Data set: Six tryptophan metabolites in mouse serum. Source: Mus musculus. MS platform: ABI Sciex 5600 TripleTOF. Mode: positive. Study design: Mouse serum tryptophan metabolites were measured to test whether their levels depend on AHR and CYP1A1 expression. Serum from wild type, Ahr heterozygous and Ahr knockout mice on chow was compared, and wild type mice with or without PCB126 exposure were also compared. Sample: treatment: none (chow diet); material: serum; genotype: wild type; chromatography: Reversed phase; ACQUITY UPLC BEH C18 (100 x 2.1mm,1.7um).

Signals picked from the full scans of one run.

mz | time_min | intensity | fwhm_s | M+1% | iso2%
325.1605 | 1.81 | 7.7e2 | 8 | - | -
152.0313 | 1.86 | 3.4e2 | 10 | - | -
409.0019 | 1.90 | 1.5e3 | 10 | - | -
213.9799 | 1.90 | 7.6e2 | 8 | - | -
495.1386 | 1.90 | 6.9e2 | 8 | - | -
162.9966 | 1.90 | 5.0e2 | 13 | - | -
229.0674 | 1.90 | 4.5e2 | 10 | - | -
352.0090 | 1.90 | 3.8e2 | 18 | - | -
162.0754 | 1.90 | 2.8e2 | 31 | - | -
413.2653 | 1.90 | 1.9e2 | 26 | - | -
225.0824 | 1.90 | 1.8e2 | 23 | - | -
251.0640 | 1.94 | 1.5e3 | 8 | - | -
408.1481 | 1.94 | 1.1e3 | 10 | - | -
428.0790 | 1.94 | 9.5e2 | 18 | - | -
161.0950 | 1.94 | 1.7e2 | 26 | - | -
69.0693 | 1.99 | 1.2e3 | 8 | - | -
351.0964 | 1.99 | 1.1e3 | 10 | - | -
335.1254 | 1.99 | 8.6e2 | 13 | - | -
127.0372 | 1.99 | 7.3e2 | 8 | - | -
388.1136 | 1.99 | 6.9e2 | 13 | - | -
149.0203 | 1.99 | 3.8e2 | 8 | - | -
185.0401 | 1.99 | 3.6e2 | 10 | - | -
364.0654 | 1.99 | 3.5e2 | 10 | - | -
154.0832 | 2.03 | 1.8e3 | 13 | - | -
445.1825 | 2.03 | 1.1e3 | 10 | - | -
176.0658 | 2.03 | 9.0e2 | 13 | - | -
164.9201 | 2.03 | 4.4e2 | 16 | - | -
317.9970 | 2.03 | 3.0e2 | 13 | - | -
221.0932 | 2.07 | 1.2e3 | 13 | - | -
191.0810 | 2.07 | 9.5e2 | 10 | - | -
135.4486 | 2.07 | 6.3e2 | 13 | - | -
293.0750 | 2.07 | 5.1e2 | 13 | - | -
167.4163 | 2.07 | 4.5e2 | 16 | - | -
88.8017 | 2.07 | 2.7e2 | 10 | - | -
162.0540 | 2.07 | 1.7e2 | 13 | - | -
285.0816 | 2.12 | 1.8e3 | 10 | - | -
177.0664 | 2.12 | 7.0e2 | 10 | - | -
188.0819 | 2.12 | 3.9e2 | 16 | - | -
652.1660 | 2.12 | 3.5e2 | 18 | - | -
326.5922 | 2.16 | 2.4e2 | 18 | - | -
